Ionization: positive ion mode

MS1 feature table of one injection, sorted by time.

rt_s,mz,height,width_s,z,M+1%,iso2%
963,675.656,4.4e1,5,-,-,-
963,707.673,2.7e1,5,-,-,-
963,103.957,1.9e1,11,-,-,-
964,143.966,6.1e1,4,-,-,-
964,478.442,2.9e1,5,-,-,-
965,512.523,9.8e1,5,-,-,-
965,146.986,5.0e1,6,-,-,-
965,713.650,2.1e1,5,-,-,-
965,589.543,7.1e1,3,-,-,-
965,480.462,3.9e1,5,-,-,-
965,145.963,2.0e1,3,-,-,-
966,141.963,6.2e1,4,-,-,-
966,541.556,5.9e1,4,-,-,-
966,140.996,3.0e1,4,-,-,-
966,696.609,2.7e1,5,-,-,-
966,601.552,7.0e1,6,-,-,-
966,265.964,4.7e1,5,-,-,-
966,730.707,4.4e1,2,-,-,-
967,680.690,8.0e1,8,-,-,-
967,686.663,6.8e1,4,-,-,-
967,506.474,6.7e1,8,-,-,-
967,642.570,6.0e1,5,-,-,-
967,486.489,3.4e1,7,-,-,-
967,111.524,5.7e1,3,-,-,-
968,694.705,6.3e1,4,-,-,-
969,689.670,5.6e1,4,-,-,-
969,557.445,1.7e1,3,-,-,-
969,678.679,9.2e1,10,-,-,-
969,704.694,6.4e1,5,-,-,-
969,625.618,5.9e1,3,-,-,-
969,675.651,5.8e1,4,-,-,-
969,598.511,3.6e1,4,-,-,-
970,591.558,9.0e1,8,-,-,-
970,703.685,4.9e1,6,-,-,-
970,355.263,1.8e1,4,-,-,-
970,542.555,5.8e1,3,-,-,-
970,561.497,4.5e1,4,-,-,-
970,687.658,4.4e1,4,-,-,-
970,744.721,3.7e1,8,-,-,-
971,158.965,7.0e1,8,-,-,-
971,570.594,6.9e1,4,-,-,-
971,525.527,5.5e1,3,-,-,-
971,666.680,9.0e1,4,-,-,-
971,677.676,5.8e1,5,-,-,-
971,634.875,3.6e1,9,-,-,-
972,633.609,8.6e1,9,-,-,-
972,111.515,3.4e1,4,-,-,-
972,607.571,6.9e1,4,-,-,-
972,338.356,5.0e1,3,-,-,-
973,674.654,9.7e1,4,-,-,-
973,651.662,6.3e1,7,-,-,-
973,734.768,4.1e1,6,-,-,-
973,649.636,6.8e1,8,-,-,-
973,497.485,3.2e1,3,-,-,-
973,695.680,2.7e1,3,-,-,-
973,519.444,2.1e1,4,-,-,-
973,115.091,2.0e1,4,-,-,-
974,573.518,5.6e1,6,-,-,-
974,100.509,3.6e1,9,-,-,-
975,685.670,3.9e1,5,-,-,-
975,482.459,4.5e1,5,-,-,-
976,510.503,9.4e1,8,-,-,-
976,579.560,9.1e1,4,-,-,-
976,635.628,9.1e1,4,-,-,-
976,656.616,8.5e1,7,-,-,-
976,645.594,7.1e1,3,-,-,-
976,430.897,4.9e1,6,-,-,-
976,736.745,3.2e1,4,-,-,-
976,537.918,2.0e1,3,-,-,-
977,635.648,8.5e1,5,-,-,-
977,721.660,3.6e1,4,-,-,-
977,614.573,9.4e1,10,-,-,-
977,521.484,5.3e1,4,-,-,-
977,748.755,2.5e1,4,-,-,-
977,499.498,2.4e1,2,-,-,-
977,139.999,2.2e1,4,-,-,-
978,686.663,7.8e1,12,-,-,-
978,738.731,3.2e1,3,-,-,-
978,631.592,8.2e1,3,-,-,-
978,647.628,7.5e1,5,-,-,-
978,551.528,6.8e1,7,-,-,-
978,700.660,5.6e1,4,-,-,-
978,186.985,4.5e1,5,-,-,-
979,506.462,5.4e1,3,-,-,-
979,111.516,3.4e1,4,-,-,-
979,421.347,2.5e1,5,-,-,-
979,501.377,1.9e1,6,-,-,-
979,692.698,9.0e1,4,-,-,-
979,494.474,6.5e1,9,-,-,-
980,644.592,8.7e1,6,-,-,-
980,514.547,5.1e1,3,-,-,-
980,661.646,6.5e1,5,-,-,-
980,498.901,5.7e1,4,-,-,-
980,696.631,4.6e1,5,-,-,-
980,504.458,3.9e1,7,-,-,-
980,454.436,1.9e1,4,-,-,-
981,609.617,8.4e1,4,-,-,-
981,640.618,7.0e1,4,-,-,-
981,724.734,2.5e1,5,-,-,-
981,141.981,2.2e1,5,-,-,-
